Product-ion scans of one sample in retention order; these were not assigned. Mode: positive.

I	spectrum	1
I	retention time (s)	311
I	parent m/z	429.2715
n	Ion m/z	Relative intensity
1	85.0340	57
2	93.0745	30
3	95.0906	38
4	119.0905	62
5	121.1056	52
6	123.0483	32
7	131.0892	35
8	133.1046	49
9	135.1202	63
10	145.1039	55
11	147.1207	68
12	149.0993	31
13	157.1059	39
14	159.1214	86
15	161.1384	51
16	173.1353	42
17	185.1360	38
18	187.1520	31
19	193.1251	29
20	199.1515	34
21	211.1493	36
22	213.1656	29
23	227.1822	28
24	228.0509	36
25	231.1752	31
26	249.1890	50
27	255.2144	38
28	335.2374	36
29	337.2487	37
30	353.2494	78
31	354.2549	32
32	355.2637	100
33	371.2637	46
34	373.2722	27
35	413.3045	32
36	427.2260	77
//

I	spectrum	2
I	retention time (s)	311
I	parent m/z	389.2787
n	Ion m/z	Relative intensity
1	95.0909	22
2	105.0745	28
3	107.0903	21
4	119.0891	29
5	121.1054	19
6	133.1054	47
7	135.1207	31
8	143.0898	21
9	145.1054	42
10	147.1208	50
11	157.1050	36
12	159.1207	88
13	161.1361	28
14	171.1205	28
15	173.1367	26
16	175.1154	28
17	177.1308	21
18	183.1205	20
19	185.1356	26
20	193.1257	20
21	195.1397	21
22	197.1359	26
23	199.1512	36
24	211.1516	27
25	213.1677	23
26	225.1679	25
27	227.1469	33
28	245.1554	25
29	271.1724	20
30	317.2302	26
31	335.2390	74
32	337.2555	20
33	353.2498	100
34	354.2552	23
35	355.2648	77
36	371.2610	33
//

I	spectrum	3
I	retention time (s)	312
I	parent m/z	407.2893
n	Ion m/z	Relative intensity
1	107.0902	13
2	131.0895	12
3	133.1052	13
4	143.0896	11
5	145.1043	17
6	147.1209	19
7	157.1053	14
8	159.1209	18
9	161.1373	11
10	163.1156	8
11	171.1190	10
12	183.1202	10
13	185.1351	10
14	191.1102	8
15	197.1360	23
16	199.1521	23
17	209.1315	8
18	211.1500	11
19	213.1667	55
20	225.1671	10
21	227.1461	19
22	231.1771	14
23	243.1410	43
24	244.1434	8
25	245.1565	15
26	259.1714	10
27	271.1715	10
28	307.2438	44
29	308.2457	11
30	317.2296	10
31	325.2546	22
32	335.2386	34
33	353.2498	100
34	354.2531	25
35	371.2590	36
36	372.2635	13
//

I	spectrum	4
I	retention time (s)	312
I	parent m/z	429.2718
n	Ion m/z	Relative intensity
1	81.0767	9
2	85.0336	100
3	91.0595	9
4	93.0757	11
5	95.0903	13
6	107.0909	21
7	109.1043	12
8	119.0897	16
9	121.1055	38
10	133.1056	32
11	135.0857	11
12	135.1210	29
13	137.1006	29
14	144.1062	31
15	145.1060	19
16	147.1213	24
17	149.1004	14
18	149.1364	17
19	151.1153	17
20	157.1052	11
21	159.1217	24
22	161.1360	11
23	185.1358	12
24	203.1828	14
25	213.1659	31
26	214.1711	11
27	221.1948	15
28	231.1782	29
29	249.1885	82
30	250.1922	18
31	333.2095	16
32	351.2162	24
33	353.2521	10
34	354.2564	10
35	355.2633	30
36	427.2243	10
//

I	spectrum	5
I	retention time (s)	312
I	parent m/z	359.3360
n	Ion m/z	Relative intensity
1	72.0871	14
2	81.0751	7
3	95.0901	8
4	98.0647	5
5	105.0747	5
6	107.0914	5
7	109.1060	12
8	110.0751	3
9	117.0735	4
10	119.0879	5
11	121.1047	3
12	123.1204	3
13	133.1044	8
14	137.1352	5
15	145.1066	5
16	147.0849	4
17	147.1216	5
18	151.0779	5
19	157.1064	3
20	159.1206	3
21	165.0951	4
22	175.0804	4
23	175.1137	4
24	185.0972	5
25	229.1309	3
26	303.2372	3
27	306.2844	9
28	324.2925	100
29	325.2961	16
30	341.3203	50
31	342.3173	9
32	344.2586	6
33	357.2477	4
34	359.3315	5
//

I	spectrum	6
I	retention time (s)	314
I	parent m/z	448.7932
n	Ion m/z	Relative intensity
1	133.1049	5
2	135.1206	5
3	145.1067	4
4	147.1207	5
5	159.1214	11
6	161.1368	5
7	173.1358	3
8	195.1404	4
9	337.2533	5
10	355.2661	23
11	356.2699	6
12	373.2759	6
13	410.2600	3
14	411.2253	5
15	429.2320	27
16	430.2366	8
17	437.2749	6
18	445.2320	5
19	446.2786	10
20	446.7787	6
21	447.2433	100
//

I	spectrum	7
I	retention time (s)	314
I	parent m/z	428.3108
n	Ion m/z	Relative intensity
1	85.0334	71
2	93.0749	19
3	95.0906	24
4	105.0736	14
5	107.0906	15
6	109.1066	11
7	119.0895	18
8	121.1060	36
9	131.0900	16
10	133.1064	40
11	135.1206	26
12	137.1002	28
13	144.1053	44
14	145.1040	20
15	147.1212	36
16	149.0991	12
17	151.1166	13
18	157.1048	13
19	159.1209	34
20	161.1368	13
21	171.1211	13
22	173.1355	12
23	175.1510	11
24	185.1383	12
25	199.1518	12
26	203.1839	12
27	213.1666	35
28	231.1779	31
29	249.1872	76
30	250.1918	15
31	333.2078	19
32	337.2545	20
33	351.2188	18
34	355.2666	100
35	356.2692	18
36	373.2739	22
//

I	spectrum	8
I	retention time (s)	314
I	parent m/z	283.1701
n	Ion m/z	Relative intensity
1	81.0760	13
2	91.0594	8
3	95.0908	13
4	98.9806	9
5	105.0740	10
6	107.0906	8
7	109.1061	7
8	119.0901	9
9	121.1044	8
10	131.0907	10
11	133.1060	7
12	135.1200	6
13	143.0598	7
14	144.0661	8
15	145.1063	17
16	147.1216	11
17	157.1055	8
18	159.1215	20
19	161.1366	10
20	172.0860	7
21	177.0906	7
22	185.1335	8
23	187.1101	9
24	191.1117	10
25	194.0989	8
26	196.0971	21
27	197.1100	13
28	200.1171	11
29	203.1051	9
30	205.1067	7
31	206.1182	36
32	215.1230	72
33	224.1284	100
34	233.1341	28
35	251.0988	9
36	269.1098	11
//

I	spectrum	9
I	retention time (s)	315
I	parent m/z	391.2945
n	Ion m/z	Relative intensity
1	93.0750	7
2	95.0904	12
3	105.0747	18
4	107.0899	14
5	109.1054	8
6	119.0899	13
7	121.1058	13
8	131.0895	14
9	133.1053	33
10	135.1208	21
11	145.1051	25
12	147.1207	28
13	149.1361	11
14	157.1057	11
15	159.1210	70
16	160.1242	9
17	161.1364	25
18	171.1208	7
19	173.1362	20
20	175.1519	9
21	177.1315	11
22	181.1248	7
23	185.1359	11
24	187.1508	8
25	193.1265	8
26	195.1412	13
27	199.1519	20
28	207.1411	8
29	213.1671	19
30	215.1826	7
31	227.1824	8
32	319.2444	8
33	337.2548	22
34	355.2657	100
35	356.2686	24
36	373.2760	15
//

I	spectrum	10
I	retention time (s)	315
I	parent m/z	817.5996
n	Ion m/z	Relative intensity
1	159.1209	6
2	337.2550	14
3	338.2581	4
4	355.2655	100
5	356.2689	27
6	357.2717	3
7	373.2761	81
8	374.2795	24
9	375.2823	3
10	391.2863	29
11	392.2898	9
//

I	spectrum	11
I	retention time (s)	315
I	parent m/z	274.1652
n	Ion m/z	Relative intensity
1	79.0584	7
2	85.0700	10
3	93.0751	21
4	95.0906	16
5	105.0742	21
6	107.0886	9
7	109.1056	11
8	113.9681	8
9	119.0901	13
10	131.0900	16
11	133.1041	16
12	139.0117	7
13	147.1210	16
14	149.0596	9
15	157.0226	7
16	159.1199	20
17	161.1375	9
18	176.0202	14
19	177.0892	9
20	182.1030	7
21	191.1098	8
22	193.0562	7
23	196.0931	8
24	196.1172	8
25	200.1137	10
26	203.1026	10
27	206.1171	15
28	215.1242	50
29	218.0301	10
30	224.1276	100
31	233.1326	23
32	239.1800	8
33	246.0222	14
34	254.2562	8
35	255.0923	7
36	269.1059	14
//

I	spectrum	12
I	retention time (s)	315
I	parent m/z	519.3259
n	Ion m/z	Relative intensity
1	447.2944	100
2	448.2981	25
3	449.2990	3
//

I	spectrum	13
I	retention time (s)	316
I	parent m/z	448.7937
n	Ion m/z	Relative intensity
1	95.0894	3
2	109.1047	3
3	121.1054	3
4	124.0798	21
5	133.1042	4
6	135.1199	4
7	138.0950	4
8	140.1104	14
9	145.1052	6
10	147.1209	6
11	157.1051	3
12	159.1211	13
13	161.1364	6
14	173.1365	4
15	195.1422	5
16	199.1497	3
17	253.1932	9
18	254.2000	3
19	337.2579	5
20	355.2662	24
21	356.2692	6
22	373.2752	8
23	410.2626	5
24	411.2227	8
25	412.2275	4
26	419.2670	4
27	429.2324	26
28	430.2346	7
29	437.2732	3
30	445.2307	4
31	446.2710	13
32	446.7848	4
33	447.2428	100
//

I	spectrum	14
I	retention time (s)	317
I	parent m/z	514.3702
n	Ion m/z	Relative intensity
1	103.0798	9
2	112.1164	13
3	116.0749	4
4	117.0959	3
5	131.0745	63
6	132.0788	5
7	146.1012	9
8	189.1169	4
9	259.1834	38
10	260.1877	4
11	287.1781	11
12	370.2429	5
13	447.2949	100
14	465.2583	3
15	512.2764	4
//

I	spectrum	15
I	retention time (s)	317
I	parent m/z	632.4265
n	Ion m/z	Relative intensity
1	147.1216	6
2	159.1207	14
3	161.1365	9
4	173.1384	7
5	337.2543	13
6	353.2493	13
7	355.2656	100
8	356.2680	31
9	357.2752	6
10	371.2598	11
11	373.2756	38
12	391.2863	9
13	410.2558	6
14	418.2588	6
15	418.7593	6
16	419.2631	9
17	419.7701	7
18	427.2653	11
19	428.2755	7
20	429.2330	28
21	430.2390	7
22	437.2794	6
23	445.2281	14
24	446.2819	11
25	446.7852	9
26	447.2441	97
27	448.2438	21
28	463.2365	17
29	465.2531	41
30	466.2567	10
31	483.2632	15
32	605.4044	7
33	614.4044	13
34	615.4024	6
35	623.4030	11
36	623.9158	12
//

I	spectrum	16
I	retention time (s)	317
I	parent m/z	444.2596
n	Ion m/z	Relative intensity
1	94.0709	5
2	107.0918	4
3	122.0644	19
4	122.1021	3
5	124.0800	12
6	130.0543	3
7	133.1057	4
8	135.1219	6
9	138.0957	100
10	139.0983	10
11	140.1117	18
12	145.1058	3
13	147.1217	7
14	148.0657	7
15	149.1010	6
16	159.1190	7
17	161.1373	5
18	199.1519	4
19	207.1520	16
20	233.1630	4
21	235.1483	9
22	251.1788	43
23	252.1802	7
24	253.1934	8
25	279.1748	6
26	355.2655	9
27	400.2232	3
28	428.2601	3
29	429.2343	8
//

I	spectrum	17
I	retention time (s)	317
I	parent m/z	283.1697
n	Ion m/z	Relative intensity
1	93.0753	9
2	95.0905	11
3	98.9800	7
4	105.0745	14
5	107.0915	8
6	119.0895	14
7	121.1057	11
8	131.0895	9
9	133.1062	16
10	143.0589	8
11	145.1048	14
12	147.1214	9
13	157.1051	9
14	159.1215	27
15	161.1356	10
16	168.0840	8
17	181.0928	9
18	185.1353	8
19	187.1091	8
20	189.0912	7
21	190.0981	7
22	191.1089	8
23	196.0986	19
24	197.1148	8
25	200.1156	11
26	205.1113	9
27	206.1186	41
28	209.1284	7
29	214.1215	8
30	215.1234	81
31	224.1280	100
32	233.1337	25
33	242.1391	7
34	251.0992	7
35	269.1086	9
36	271.1238	10
//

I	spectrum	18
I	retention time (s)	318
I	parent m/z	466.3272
n	Ion m/z	Relative intensity
1	85.0337	42
2	95.0903	6
3	107.0911	4
4	121.1051	3
5	123.0484	70
6	124.0524	6
7	133.1062	4
8	135.1202	4
9	137.0644	5
10	144.1059	12
11	145.1058	7
12	147.1212	6
13	159.1214	14
14	161.1364	6
15	163.0795	7
16	195.1404	6
17	277.2196	15
18	278.2243	4
19	305.2142	72
20	306.2171	19
21	337.2557	4
22	355.2661	24
23	356.2671	6
24	373.2762	4
25	407.2447	14
26	408.2495	5
27	410.2604	4
28	411.2231	4
29	419.2662	4
30	429.2327	27
31	430.2381	6
32	437.2777	10
33	446.2822	20
34	446.7831	8
35	447.2435	100
36	448.2479	20
//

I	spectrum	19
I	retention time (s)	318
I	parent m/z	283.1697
n	Ion m/z	Relative intensity
1	81.0765	8
2	93.0743	9
3	95.0904	15
4	105.0740	13
5	107.0899	12
6	109.1059	9
7	119.0895	11
8	131.0887	8
9	133.1053	8
10	145.1051	14
11	147.1218	12
12	157.1062	8
13	159.1223	15
14	160.1279	6
15	161.1366	8
16	178.1036	10
17	181.0944	9
18	187.1084	7
19	190.0984	11
20	191.1155	8
21	194.0985	6
22	196.0996	17
23	197.1124	16
24	200.1189	16
25	203.0617	8
26	203.1043	11
27	206.1173	39
28	209.1211	7
29	214.1177	7
30	215.1233	72
31	218.1285	7
32	224.1285	100
33	233.1330	34
34	242.1395	10
35	269.1095	13
36	271.1257	12
//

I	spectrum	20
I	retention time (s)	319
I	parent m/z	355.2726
n	Ion m/z	Relative intensity
1	91.0580	6
2	93.0756	6
3	95.0898	10
4	107.0903	14
5	109.1070	12
6	119.0909	16
7	121.1061	8
8	131.0898	10
9	133.1069	15
10	135.1212	8
11	143.0889	7
12	145.1070	19
13	147.1215	25
14	149.1380	12
15	157.1060	8
16	159.1209	31
17	161.1373	12
18	163.1155	6
19	169.1071	9
20	173.1366	18
21	175.1518	10
22	179.0371	100
23	180.0399	9
24	183.1217	7
25	185.1353	6
26	187.1513	6
27	197.1362	6
28	199.1516	16
29	213.1673	11
30	225.1631	7
31	241.1958	6
32	245.1573	7
33	299.0911	6
34	335.1934	10
35	337.2570	7
36	353.2316	40
//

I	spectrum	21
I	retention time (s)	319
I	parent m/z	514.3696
n	Ion m/z	Relative intensity
1	84.0863	3
2	103.0799	8
3	109.1053	3
4	112.1166	10
5	116.0761	4
6	117.0959	4
7	131.0746	73
8	132.0793	4
9	133.1063	4
10	146.1022	7
11	149.1019	5
12	175.1379	3
13	188.0755	3
14	189.1168	6
15	217.0677	5
16	229.1554	3
17	242.1262	3
18	259.1834	31
19	260.1822	6
20	287.1774	14
21	370.2433	7
22	371.2449	3
23	445.2762	6
24	447.2510	10
25	447.2945	100
26	465.2508	6
27	483.2639	6
28	495.2838	5
29	497.3199	5
30	511.2541	3
31	511.3491	4
32	512.2709	7
33	512.3397	5
//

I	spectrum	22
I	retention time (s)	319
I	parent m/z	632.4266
n	Ion m/z	Relative intensity
1	95.0897	9
2	131.0753	9
3	135.1235	12
4	159.1175	21
5	161.1364	13
6	173.1370	11
7	319.2415	11
8	337.2552	23
9	353.2485	18
10	355.2653	100
11	356.2686	35
12	371.2623	10
13	373.2768	47
14	374.2820	11
15	391.2827	14
16	410.2601	11
17	418.2519	10
18	419.2734	11
19	429.2328	33
20	437.2769	9
21	445.2285	18
22	446.2803	13
23	446.7856	10
24	447.2438	94
25	448.2467	28
26	463.2366	15
27	465.2552	44
28	466.2569	9
29	482.2525	9
30	483.2654	15
31	536.2360	17
32	612.3003	11
33	614.9099	11
34	623.9111	11
35	629.3519	17
36	629.4134	11
//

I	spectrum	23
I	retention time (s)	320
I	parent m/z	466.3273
n	Ion m/z	Relative intensity
1	85.0337	44
2	86.0370	4
3	95.0907	4
4	123.0484	100
5	124.0512	7
6	137.0639	5
7	144.1064	14
8	145.1074	4
9	147.1201	3
10	159.1207	6
11	163.0797	7
12	195.1416	3
13	277.2205	20
14	278.2220	4
15	287.2033	3
16	305.2138	81
17	306.2176	22
18	323.2252	4
19	337.2565	3
20	355.2656	13
21	407.2449	16
22	408.2475	4
23	411.2241	3
24	429.2336	12
25	437.2780	5
26	446.2802	6
27	446.7855	4
28	447.2436	43
29	448.2477	11
//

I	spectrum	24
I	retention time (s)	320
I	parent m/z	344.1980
n	Ion m/z	Relative intensity
1	81.0755	5
2	93.0754	6
3	95.0902	11
4	109.1062	8
5	121.1049	5
6	123.1228	5
7	133.1043	4
8	139.0276	10
9	155.1465	9
10	171.1201	4
11	175.1529	7
12	186.1389	4
13	187.0434	32
14	222.1882	39
15	223.1732	10
16	239.1492	100
17	240.1518	11
18	240.1986	10
19	241.1518	4
20	258.1551	4
21	280.1782	7
22	284.1712	6
23	344.1945	10
//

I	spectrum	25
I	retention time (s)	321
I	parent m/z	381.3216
n	Ion m/z	Relative intensity
1	72.0875	11
2	95.0912	6
3	105.0746	7
4	107.0898	5
5	121.1055	6
6	123.0853	5
7	131.0909	6
8	133.1053	8
9	135.0846	15
10	145.1051	8
11	147.0843	13
12	149.1006	11
13	151.0800	53
14	161.0997	6
15	163.0796	46
16	164.0822	6
17	165.0954	9
18	175.1146	16
19	177.0957	9
20	187.1165	7
21	189.1301	6
22	205.1270	5
23	229.1976	10
24	247.2084	16
25	257.1941	14
26	275.2041	38
27	276.2087	6
28	292.2301	32
29	346.2766	99
30	347.2788	19
31	348.2900	8
32	363.3040	100
33	364.3057	17
34	365.3195	6
35	379.2477	12
36	381.3167	12
//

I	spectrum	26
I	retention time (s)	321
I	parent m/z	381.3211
n	Ion m/z	Relative intensity
1	72.0864	8
2	83.0911	7
3	95.0906	7
4	105.0739	6
5	119.0894	6
6	123.0847	6
7	135.0847	15
8	145.1048	9
9	147.0851	11
10	149.1009	15
11	151.0797	56
12	152.0818	7
13	159.1232	6
14	163.0792	54
15	163.1165	6
16	164.0787	7
17	165.0959	12
18	173.0988	6
19	175.1160	11
20	177.0950	5
21	178.0905	5
22	191.1108	6
23	201.1323	5
24	229.1988	9
25	247.2080	16
26	257.1944	17
27	275.2041	38
28	276.2055	9
29	292.2312	30
30	293.2332	7
31	346.2768	100
32	347.2794	21
33	348.2917	6
34	363.3030	89
35	364.3075	21
36	379.2475	9
//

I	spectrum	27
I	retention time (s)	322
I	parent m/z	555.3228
n	Ion m/z	Relative intensity
1	84.0500	11
2	85.0338	51
3	91.0587	15
4	105.0747	27
5	107.0897	17
6	119.0900	37
7	122.0318	31
8	126.0264	12
9	130.0540	100
10	130.0902	19
11	131.0567	12
12	131.0726	10
13	133.1061	25
14	144.1055	42
15	147.1222	23
16	159.1208	12
17	160.0482	12
18	164.0412	23
19	189.1681	65
20	190.1707	16
21	203.1810	12
22	243.1513	16
23	297.1992	12
24	299.1801	12
25	321.2641	15
26	333.2091	60
27	334.2094	12
28	355.2647	14
29	392.2866	11
30	394.2961	12
31	426.2713	23
32	502.3034	21
33	503.2997	13
34	552.3563	12
35	552.3956	11
36	553.2982	21
//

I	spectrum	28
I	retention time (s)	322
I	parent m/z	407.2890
n	Ion m/z	Relative intensity
1	95.0902	10
2	105.0747	16
3	107.0904	16
4	109.1062	8
5	119.0895	14
6	121.1052	21
7	131.0912	13
8	133.1062	18
9	135.1216	29
10	145.1047	20
11	147.1218	27
12	149.1366	12
13	157.1054	13
14	159.1217	47
15	161.1371	25
16	173.1368	15
17	175.1512	8
18	177.1307	14
19	185.1360	13
20	193.1238	9
21	197.1368	8
22	199.1523	21
23	211.1510	8
24	213.1675	14
25	227.1468	8
26	255.2107	10
27	263.0844	14
28	323.1994	9
29	335.2394	11
30	337.2583	15
31	353.2516	31
32	354.2552	11
33	355.2662	100
34	356.2669	14
35	371.2617	27
36	373.2786	17
//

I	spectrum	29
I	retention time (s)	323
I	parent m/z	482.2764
n	Ion m/z	Relative intensity
1	86.1018	16
2	109.1056	3
3	120.0855	8
4	121.1061	3
5	126.1324	6
6	130.0686	4
7	132.0849	9
8	158.0996	28
9	159.1036	5
10	159.1188	4
11	160.0797	14
12	160.1162	5
13	169.1377	16
14	176.1105	87
15	177.1151	11
16	188.1468	34
17	189.1515	5
18	203.1208	6
19	241.1590	6
20	245.1681	19
21	246.1727	6
22	273.1640	4
23	279.1743	10
24	289.1940	68
25	290.1972	14
26	317.1823	25
27	318.1882	6
28	331.0851	6
29	335.1920	100
30	336.1953	17
31	353.2019	70
32	354.2060	12
33	381.2188	4
//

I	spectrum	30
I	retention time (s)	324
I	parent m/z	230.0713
n	Ion m/z	Relative intensity
1	103.0583	4
2	115.0599	6
3	117.0745	6
4	128.0662	81
5	129.0696	7
6	144.0598	8
7	145.0687	47
8	146.0203	4
9	146.0722	6
10	155.0544	9
11	161.0463	62
12	162.0500	4
13	171.0294	16
14	189.0407	100
15	190.0430	7
16	197.0862	10
17	212.0572	4
18	214.0357	4
19	215.0430	73
20	216.0473	6
//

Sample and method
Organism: Mus musculus
Instrument: impact
Study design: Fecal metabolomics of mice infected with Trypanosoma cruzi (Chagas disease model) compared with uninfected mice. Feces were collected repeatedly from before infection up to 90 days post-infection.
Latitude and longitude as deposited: 32.84 N, 117.26 W
Material: feces
Time: day 64 post-infection
Health: healthy
Infection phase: post
Method: LC-MS C18 positive ESI, maXis Impact
Extract: 50% methanol
Treatment: uninfected control
